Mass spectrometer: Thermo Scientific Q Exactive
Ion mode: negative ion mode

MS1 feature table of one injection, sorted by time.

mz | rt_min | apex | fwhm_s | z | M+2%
135.049 | 7.77 | 6.1e4 | 45 | - | -
319.055 | 7.77 | 6.0e4 | 16 | - | -
223.038 | 7.77 | 5.8e4 | 16 | - | -
97.965 | 7.77 | 5.4e4 | 29 | - | -
132.993 | 7.77 | 5.0e4 | 14 | - | -
229.098 | 7.77 | 4.6e4 | 7 | - | -
153.059 | 7.77 | 4.0e4 | 26 | - | -
282.109 | 7.77 | 4.0e4 | 6 | - | -
121.032 | 7.79 | 2.5e5 | 25 | - | -
105.038 | 7.79 | 1.6e5 | 52 | - | -
219.140 | 7.79 | 1.5e5 | 19 | - | -
150.886 | 7.79 | 1.2e5 | 32 | - | -
182.057 | 7.79 | 1.1e5 | 29 | - | -
143.071 | 7.79 | 8.8e4 | 83 | - | -
99.020 | 7.79 | 5.8e4 | 114 | - | -
168.041 | 7.79 | 5.6e4 | 102 | - | -
204.046 | 7.79 | 5.3e4 | 43 | - | -
246.913 | 7.79 | 5.0e4 | 23 | - | -
317.058 | 7.79 | 4.9e4 | 17 | - | -
120.045 | 7.79 | 4.6e4 | 26 | - | -
221.138 | 7.79 | 4.6e4 | 22 | - | -
159.066 | 7.79 | 3.9e4 | 90 | - | -
101.060 | 7.82 | 4.1e5 | 111 | - | -
146.024 | 7.82 | 2.2e5 | 117 | 1 | -
199.170 | 7.82 | 1.9e5 | 324 | - | -
261.067 | 7.82 | 1.5e5 | 29 | - | -
129.092 | 7.82 | 1.5e5 | 221 | - | -
148.040 | 7.82 | 1.4e5 | 68 | - | -
138.056 | 7.82 | 1.1e5 | 20 | - | -
190.038 | 7.82 | 6.5e4 | 19 | - | -
282.984 | 7.82 | 6.5e4 | 20 | - | -
108.045 | 7.82 | 6.1e4 | 22 | - | -
340.943 | 7.82 | 4.9e4 | 20 | - | -
141.067 | 7.82 | 3.8e4 | 68 | - | -
183.069 | 7.84 | 6.1e4 | 52 | - | -
100.022 | 7.84 | 4.7e4 | 27 | - | -
125.035 | 7.84 | 4.7e4 | 111 | - | -
155.082 | 7.84 | 4.5e4 | 85 | - | -
156.998 | 7.87 | 1.2e5 | 92 | - | -
219.175 | 7.87 | 1.1e5 | 87 | - | -
122.061 | 7.87 | 7.1e4 | 17 | - | -
250.047 | 7.87 | 6.4e4 | 25 | - | -
114.976 | 7.87 | 6.2e4 | 29 | - | -
231.062 | 7.87 | 5.0e4 | 10 | - | -
280.987 | 7.87 | 4.8e4 | 17 | - | -
171.831 | 7.89 | 4.0e5 | 20 | - | -
250.981 | 7.89 | 3.7e5 | 41 | - | -
106.041 | 7.89 | 2.8e5 | 108 | - | -
115.076 | 7.89 | 2.7e5 | 206 | - | -
173.829 | 7.89 | 1.6e5 | 22 | - | -
139.984 | 7.89 | 1.2e5 | 7 | - | -
219.141 | 7.89 | 1.1e5 | 14 | - | -
118.030 | 7.89 | 7.9e4 | 117 | - | -
103.022 | 7.89 | 5.6e4 | 61 | - | -
158.126 | 7.89 | 5.4e4 | 88 | - | -
297.014 | 7.89 | 4.1e4 | 23 | - | -
143.107 | 7.91 | 2.8e5 | 331 | - | -
171.139 | 7.91 | 2.4e5 | 146 | - | -
85.999 | 7.91 | 1.4e5 | 92 | - | -
209.934 | 7.91 | 1.1e5 | 42 | - | -
123.858 | 7.91 | 9.8e4 | 14 | - | -
293.028 | 7.91 | 7.8e4 | 27 | - | -
156.018 | 7.91 | 6.1e4 | 29 | - | -
268.801 | 7.91 | 5.7e4 | 36 | - | -
310.972 | 7.91 | 5.3e4 | 38 | - | -
154.880 | 7.91 | 4.1e4 | 26 | - | -
186.103 | 7.94 | 3.3e5 | 116 | - | -
98.024 | 7.94 | 2.1e5 | 246 | - | -
148.906 | 7.94 | 1.9e5 | 17 | - | -
135.045 | 7.94 | 1.5e5 | 104 | - | -
252.978 | 7.94 | 1.3e5 | 39 | - | -
136.991 | 7.94 | 8.8e4 | 84 | - | -
86.024 | 7.94 | 8.4e4 | 110 | - | -
252.045 | 7.94 | 4.0e4 | 25 | - | -
134.024 | 7.94 | 3.8e4 | 43 | - | -
138.019 | 7.96 | 3.6e5 | 273 | - | -
156.001 | 7.96 | 1.5e5 | 142 | - | -
211.931 | 7.96 | 4.5e4 | 35 | - | -
165.019 | 7.99 | 6.7e4 | 80 | - | -
128.900 | 7.99 | 6.6e4 | 78 | - | -
165.050 | 7.99 | 4.1e4 | 52 | - | -
130.931 | 8.01 | 5.8e4 | 74 | - | -
235.072 | 8.03 | 2.7e5 | 10 | - | -
96.009 | 8.03 | 9.6e4 | 97 | - | -
286.912 | 8.06 | 1.6e5 | 35 | - | -
117.938 | 8.06 | 5.5e4 | 59 | - | -
245.060 | 8.08 | 1.4e5 | 9 | - | -
311.103 | 8.08 | 1.0e5 | 12 | - | -
245.052 | 8.08 | 6.8e4 | 49 | - | -
435.151 | 8.11 | 2.1e5 | 9 | 1 | -
411.107 | 8.11 | 2.1e5 | 9 | 1 | 40
375.130 | 8.11 | 1.9e5 | 9 | 1 | -
255.088 | 8.11 | 1.8e5 | 9 | - | -
193.013 | 8.11 | 5.3e4 | 9 | - | -
157.872 | 8.11 | 4.2e4 | 16 | - | -
253.032 | 8.11 | 4.0e4 | 46 | - | -
235.953 | 8.13 | 3.2e5 | 72 | - | -
76.970 | 8.13 | 2.8e5 | 81 | - | -
288.909 | 8.16 | 6.9e4 | 35 | - | -
359.151 | 8.16 | 4.0e4 | 12 | - | -
95.010 | 8.18 | 3.8e4 | 57 | - | -
79.939 | 8.20 | 6.8e4 | 10 | - | -
123.858 | 8.23 | 9.7e4 | 16 | - | -
125.855 | 8.23 | 7.5e4 | 16 | - | -
281.107 | 8.25 | 7.2e4 | 16 | - | -
94.951 | 8.25 | 3.8e4 | 68 | - | -
136.051 | 8.28 | 2.7e5 | 20 | - | -
232.924 | 8.28 | 7.5e4 | 51 | - | -
140.964 | 8.28 | 6.2e4 | 25 | - | -
114.897 | 8.28 | 6.0e4 | 25 | - | -
244.109 | 8.30 | 1.5e5 | 9 | - | -
163.082 | 8.30 | 1.4e5 | 28 | - | -
278.000 | 8.30 | 1.3e5 | 71 | - | -
199.058 | 8.30 | 5.2e4 | 28 | - | -
96.977 | 8.37 | 8.0e4 | 91 | - | -
183.092 | 8.37 | 4.5e4 | 13 | - | -
99.006 | 8.42 | 1.7e5 | 74 | - | -
313.931 | 8.42 | 6.8e4 | 51 | - | -
224.803 | 8.45 | 2.4e5 | 68 | - | -
174.035 | 8.45 | 1.9e5 | 18 | - | -
226.801 | 8.45 | 1.1e5 | 65 | - | -
74.961 | 8.45 | 5.5e4 | 60 | - | -
180.037 | 8.45 | 4.1e4 | 84 | - | -
172.088 | 8.47 | 4.5e4 | 13 | - | -
201.055 | 8.47 | 4.2e4 | 18 | - | -
176.033 | 8.50 | 5.3e4 | 22 | - | -
148.906 | 8.52 | 2.1e5 | 69 | - | -
198.892 | 8.52 | 4.2e4 | 52 | - | -
176.983 | 8.54 | 7.2e4 | 68 | - | -
235.068 | 8.54 | 4.1e4 | 10 | - | -
236.952 | 8.57 | 9.4e4 | 68 | - | -
259.113 | 8.62 | 1.4e5 | 13 | - | -
156.965 | 8.62 | 3.8e4 | 48 | - | -
153.103 | 8.67 | 2.2e5 | 9 | - | -
176.002 | 8.67 | 1.6e5 | 15 | - | -
161.035 | 8.67 | 8.2e4 | 99 | - | -
313.097 | 8.67 | 8.0e4 | 10 | - | -
140.963 | 8.67 | 7.2e4 | 16 | - | -
88.997 | 8.67 | 6.9e4 | 18 | - | -
229.072 | 8.67 | 5.6e4 | 9 | - | -
121.944 | 8.69 | 1.6e5 | 173 | - | -
336.135 | 8.69 | 1.2e5 | 15 | 1 | -
103.006 | 8.69 | 1.2e5 | 6 | - | -
185.043 | 8.71 | 7.8e4 | 10 | - | -
114.976 | 8.71 | 4.0e4 | 16 | - | -
222.936 | 8.74 | 3.9e4 | 39 | - | -
140.964 | 8.79 | 7.4e4 | 27 | - | -
108.937 | 8.79 | 5.1e4 | 42 | - | -
173.957 | 8.79 | 5.0e4 | 63 | - | -
123.946 | 8.81 | 7.6e4 | 19 | - | -
141.071 | 8.81 | 7.0e4 | 13 | - | -
176.981 | 8.81 | 4.4e4 | 39 | - | -
249.051 | 8.84 | 1.4e5 | 12 | - | -
206.045 | 8.84 | 6.9e4 | 12 | - | -
180.926 | 8.84 | 4.5e4 | 16 | - | -
223.020 | 8.84 | 4.0e4 | 45 | - | -
181.009 | 8.86 | 7.4e4 | 42 | - | -
84.045 | 8.86 | 3.8e4 | 13 | - | -
128.035 | 8.88 | 2.2e5 | 14 | - | -
132.982 | 8.88 | 9.5e4 | 41 | - | -
90.971 | 8.88 | 8.3e4 | 31 | - | -
240.964 | 8.88 | 4.6e4 | 25 | - | -
153.922 | 8.88 | 4.2e4 | 47 | - | -
190.025 | 8.91 | 7.7e4 | 78 | - | -
150.948 | 8.91 | 7.1e4 | 61 | - | -
123.988 | 8.91 | 6.4e4 | 47 | - | -
125.945 | 8.91 | 6.0e4 | 25 | - | -
157.872 | 8.91 | 5.9e4 | 51 | - | -
256.995 | 8.91 | 4.3e4 | 23 | - | -
193.910 | 8.93 | 5.0e4 | 83 | - | -
283.023 | 8.96 | 4.6e4 | 21 | - | -
307.067 | 8.96 | 4.5e4 | 11 | - | -
219.007 | 8.96 | 4.5e4 | 26 | - | -
285.085 | 8.98 | 2.9e5 | 13 | 1 | -
225.064 | 8.98 | 2.0e5 | 11 | - | -
185.154 | 8.98 | 8.0e4 | 119 | - | -
143.021 | 8.98 | 5.9e4 | 91 | - | -
361.071 | 8.98 | 4.9e4 | 14 | - | -
235.072 | 9.00 | 1.6e5 | 10 | - | -
429.154 | 9.00 | 1.4e5 | 10 | 1 | -
123.946 | 9.00 | 1.1e5 | 10 | - | -
72.009 | 9.00 | 1.1e5 | 7 | - | -
318.999 | 9.00 | 7.4e4 | 15 | - | -
487.112 | 9.00 | 6.1e4 | 10 | - | -
134.061 | 9.00 | 4.4e4 | 27 | - | -
109.040 | 9.03 | 2.8e5 | 95 | - | -
142.066 | 9.03 | 1.9e5 | 11 | - | -
204.079 | 9.03 | 1.6e5 | 13 | - | -
90.027 | 9.03 | 1.5e5 | 43 | - | -
299.070 | 9.03 | 1.5e5 | 11 | - | -
288.060 | 9.03 | 1.3e5 | 10 | - | -
143.071 | 9.03 | 9.9e4 | 7 | - | -
221.104 | 9.03 | 8.5e4 | 108 | - | -
89.051 | 9.03 | 6.2e4 | 42 | - | -
159.092 | 9.03 | 5.8e4 | 10 | - | -
327.086 | 9.03 | 4.5e4 | 18 | - | -
314.905 | 9.03 | 4.1e4 | 14 | - | -
90.009 | 9.03 | 4.0e4 | 17 | - | -
211.134 | 9.03 | 3.8e4 | 71 | - | -
368.161 | 9.05 | 4.0e5 | 10 | 1 | -
